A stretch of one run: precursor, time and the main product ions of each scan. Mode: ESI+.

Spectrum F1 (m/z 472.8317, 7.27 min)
m/z (Th)	relative abundance (%)
133.0859	100
89.0610	64

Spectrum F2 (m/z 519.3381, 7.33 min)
m/z (Th)	relative abundance (%)
519.3372	100
133.0880	13
517.3788	12
517.3490	7
516.8385	7
516.3275	6
89.0597	5
177.1167	4
517.3088	4

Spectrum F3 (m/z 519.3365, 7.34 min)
m/z (Th)	relative abundance (%)
519.3354	100
517.3738	31
516.3250	11
516.8291	9
177.1125	7
333.1954	7
133.0891	5
89.0616	4
517.2921	3
251.0815	3
277.0977	3

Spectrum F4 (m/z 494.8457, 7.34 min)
m/z (Th)	relative abundance (%)
133.0880	100
177.1143	98
333.1879	44
99.1180	42
89.0604	38

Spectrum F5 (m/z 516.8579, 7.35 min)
m/z (Th)	relative abundance (%)
133.0859	100
89.0610	95
177.1153	87
514.3137	51
166.0913	48
333.1910	46
419.2254	43

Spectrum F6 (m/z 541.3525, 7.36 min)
m/z (Th)	relative abundance (%)
541.3492	100
538.3425	10
89.0622	7
133.0875	6
538.8487	5

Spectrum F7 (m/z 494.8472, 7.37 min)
m/z (Th)	relative abundance (%)
89.0581	100
133.0887	95
472.3023	79
144.0772	57
177.1150	46

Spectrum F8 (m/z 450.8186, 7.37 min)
m/z (Th)	relative abundance (%)
89.0632	100
133.0861	90
215.0251	68
285.0636	62
407.0589	59
271.1293	58
321.1252	46

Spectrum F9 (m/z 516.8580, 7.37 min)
m/z (Th)	relative abundance (%)
89.0600	100
177.1169	88
133.0899	76
105.0349	69

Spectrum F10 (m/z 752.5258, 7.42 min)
m/z (Th)	relative abundance (%)
752.5275	100
337.1069	1

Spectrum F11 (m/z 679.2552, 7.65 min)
m/z (Th)	relative abundance (%)
365.1388	100
337.1081	44
366.1409	23
677.4813	11
338.1065	9

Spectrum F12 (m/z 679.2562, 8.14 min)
m/z (Th)	relative abundance (%)
365.1378	100
337.1073	47
366.1422	22
338.1094	11
337.2070	5

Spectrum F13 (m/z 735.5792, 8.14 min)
m/z (Th)	relative abundance (%)
184.0750	100
379.2816	32
380.2897	12
376.2767	6

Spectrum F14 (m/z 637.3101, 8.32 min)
m/z (Th)	relative abundance (%)
581.2465	100
582.2498	38
393.0881	37
637.3086	34
337.0257	29
525.1833	28
526.1859	9
583.2576	8
147.1172	8
394.0910	6
469.1157	5
83.0500	4
337.1053	4

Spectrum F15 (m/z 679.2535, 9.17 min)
m/z (Th)	relative abundance (%)
365.1367	100
337.1074	50
366.1387	26
338.1092	15
538.5222	9
367.1447	7

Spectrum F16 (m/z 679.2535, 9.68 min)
m/z (Th)	relative abundance (%)
365.1367	100
337.1070	62
366.1427	24
338.1096	7
367.1380	5

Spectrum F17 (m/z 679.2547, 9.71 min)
m/z (Th)	relative abundance (%)
365.1389	100
337.1065	52
366.1424	19
338.1115	9

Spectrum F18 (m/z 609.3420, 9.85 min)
m/z (Th)	relative abundance (%)
609.3439	100
609.1979	5

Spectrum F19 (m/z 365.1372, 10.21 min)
m/z (Th)	relative abundance (%)
365.1387	100
243.1010	12

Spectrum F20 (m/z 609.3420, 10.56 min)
m/z (Th)	relative abundance (%)
609.3412	100
609.7456	10
609.4220	8

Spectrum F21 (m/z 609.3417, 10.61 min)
m/z (Th)	relative abundance (%)
609.3399	100
609.7467	5
609.2595	4

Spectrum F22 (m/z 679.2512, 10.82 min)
m/z (Th)	relative abundance (%)
365.1378	100
337.1075	50
366.1400	24
338.1063	6
115.9639	4

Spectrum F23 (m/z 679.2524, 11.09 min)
m/z (Th)	relative abundance (%)
365.1354	100
337.1069	42
366.1385	22
338.1091	6
337.0684	4

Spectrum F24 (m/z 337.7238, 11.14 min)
m/z (Th)	relative abundance (%)
95.0867	100
203.0215	78
189.0050	77
143.0017	73
185.0131	72
131.0012	70
174.9926	59
158.0242	55
199.1362	48
115.9656	48
157.0158	48
81.0719	44
175.9997	43
168.9989	41

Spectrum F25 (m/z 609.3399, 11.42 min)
m/z (Th)	relative abundance (%)
609.3419	100
609.2697	5

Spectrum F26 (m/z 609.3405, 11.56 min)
m/z (Th)	relative abundance (%)
609.3409	100
115.9630	6

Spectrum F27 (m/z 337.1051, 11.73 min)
m/z (Th)	relative abundance (%)
337.1052	100
133.9750	7
335.1793	7
189.0013	7
130.9988	5
157.9828	5
115.9661	5
153.0247	5

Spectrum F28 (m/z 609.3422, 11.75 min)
m/z (Th)	relative abundance (%)
609.3389	100
115.9638	4

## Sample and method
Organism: Homo sapiens
MS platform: maXis
Preparation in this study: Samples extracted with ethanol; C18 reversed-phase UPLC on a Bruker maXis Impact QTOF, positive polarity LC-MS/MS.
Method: C18 RP-UPLC maXis Impact positive mode
Material: feces
Clinical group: healthy late preterm infant
